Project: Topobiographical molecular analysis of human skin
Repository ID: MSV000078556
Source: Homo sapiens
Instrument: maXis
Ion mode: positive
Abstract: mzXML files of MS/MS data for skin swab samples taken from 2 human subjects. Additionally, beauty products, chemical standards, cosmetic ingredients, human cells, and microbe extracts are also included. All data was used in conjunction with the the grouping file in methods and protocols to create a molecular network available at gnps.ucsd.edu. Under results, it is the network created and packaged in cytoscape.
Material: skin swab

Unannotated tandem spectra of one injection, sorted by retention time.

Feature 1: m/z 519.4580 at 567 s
(105.032,82%)
(121.099,36%)
(128.058,38%)
(164.078,38%)
(177.087,100%)
(219.139,38%)
(231.197,36%)
(263.159,66%)
(271.288,36%)
(297.107,36%)
(365.135,38%)
(377.213,43%)
(458.391,41%)
(517.406,38%)

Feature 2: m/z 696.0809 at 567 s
(173.152,14%)
(231.197,14%)
(233.173,21%)
(255.232,13%)
(283.259,11%)
(309.276,12%)
(351.223,13%)
(381.109,20%)
(383.110,11%)
(680.474,12%)
(692.538,12%)
(693.531,100%)
(694.033,64%)
(694.532,46%)

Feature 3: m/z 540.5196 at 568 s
(113.057,12%)
(117.093,8%)
(129.053,7%)
(136.883,8%)
(165.129,7%)
(175.114,8%)
(185.134,8%)
(193.121,33%)
(211.132,100%)
(212.134,16%)
(214.149,9%)
(225.103,6%)
(537.546,9%)
(538.432,7%)

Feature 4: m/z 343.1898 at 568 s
(101.058,8%)
(105.033,58%)
(106.038,10%)
(107.967,6%)
(123.938,7%)
(127.075,7%)
(157.100,7%)
(163.075,100%)
(164.081,16%)
(189.167,7%)
(223.127,7%)
(233.215,8%)
(275.031,8%)
(341.308,8%)

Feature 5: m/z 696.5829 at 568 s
(115.114,19%)
(117.092,16%)
(173.152,17%)
(233.176,11%)
(283.266,12%)
(337.098,15%)
(685.012,9%)
(686.018,14%)
(693.532,87%)
(693.613,10%)
(694.032,100%)
(694.392,9%)
(694.537,73%)
(695.034,43%)

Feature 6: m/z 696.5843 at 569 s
(115.111,8%)
(117.091,12%)
(173.151,21%)
(269.725,5%)
(309.276,8%)
(685.009,9%)
(685.511,12%)
(686.029,7%)
(686.528,7%)
(687.500,8%)
(693.529,100%)
(694.032,96%)
(694.535,40%)
(695.033,19%)

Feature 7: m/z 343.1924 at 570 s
(105.033,44%)
(107.966,10%)
(163.075,100%)
(164.076,18%)
(165.075,6%)
(207.135,6%)
(288.270,7%)
(297.182,6%)
(309.201,6%)
(311.219,6%)
(329.081,6%)
(341.264,6%)

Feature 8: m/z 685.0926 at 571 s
(115.110,43%)
(173.152,100%)
(231.192,65%)
(233.175,37%)
(269.720,44%)
(289.235,41%)
(338.107,37%)
(366.135,41%)
(367.142,54%)
(682.187,39%)
(682.837,81%)
(683.178,38%)
(683.503,73%)
(683.545,46%)

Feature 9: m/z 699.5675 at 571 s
(115.110,4%)
(173.153,8%)
(233.174,4%)
(309.277,4%)
(337.111,4%)
(563.379,4%)
(688.006,6%)
(688.512,4%)
(695.537,4%)
(696.008,96%)
(696.509,100%)
(697.013,62%)
(697.511,22%)
(698.014,11%)

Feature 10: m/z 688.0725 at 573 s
(115.112,52%)
(117.090,27%)
(173.152,100%)
(174.156,34%)
(231.196,36%)
(233.173,42%)
(251.185,27%)
(270.222,21%)
(291.221,22%)
(298.740,21%)
(685.017,57%)
(685.519,73%)
(686.022,31%)
(686.507,35%)

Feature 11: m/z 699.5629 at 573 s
(115.111,4%)
(173.154,5%)
(231.196,3%)
(272.197,2%)
(272.698,2%)
(309.278,3%)
(337.103,3%)
(687.497,3%)
(687.992,3%)
(696.006,71%)
(696.510,100%)
(697.012,47%)
(697.511,17%)
(698.015,5%)

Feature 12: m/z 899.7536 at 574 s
(115.109,18%)
(117.088,14%)
(173.153,43%)
(189.148,10%)
(231.190,12%)
(233.178,12%)
(289.235,10%)
(387.285,13%)
(555.429,11%)
(896.675,88%)
(896.768,15%)
(897.177,100%)
(897.676,78%)
(898.179,45%)
